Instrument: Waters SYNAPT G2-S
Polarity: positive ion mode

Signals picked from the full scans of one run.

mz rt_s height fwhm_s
480.419 1212 6.4e2 5
463.393 1212 5.0e2 5
269.096 1213 2.8e3 15
298.307 1215 6.7e2 3
597.325 1215 6.4e2 5
463.392 1215 5.6e2 4
326.301 1216 7.1e2 5
326.298 1216 6.9e2 2
391.122 1217 4.4e3 5
270.100 1217 6.1e2 9
419.368 1217 9.7e2 10
579.317 1217 5.2e2 2
390.119 1218 1.7e4 4
513.365 1218 7.0e2 11
595.309 1218 8.7e2 9
306.276 1219 5.3e3 4
375.342 1219 5.8e2 3
298.307 1219 1.1e3 7
612.344 1220 1.2e3 5
295.205 1220 8.3e2 4
313.216 1220 8.3e2 14
569.295 1220 7.4e2 7
481.202 1220 8.1e2 4
480.200 1225 2.5e3 6
481.203 1227 6.8e2 3
595.309 1229 7.1e2 4
133.063 1229 9.4e2 9
219.172 1230 4.8e2 2
306.276 1230 8.9e2 7
583.379 1230 6.5e2 3
161.058 1232 2.5e3 4
595.314 1232 6.5e2 2
457.326 1234 6.1e2 2
374.156 1234 8.2e2 5
257.266 1236 6.6e2 1
355.280 1236 5.2e2 5
257.264 1240 6.5e2 4
256.260 1241 3.7e3 5
597.323 1241 4.7e2 6
279.090 1242 4.9e2 2
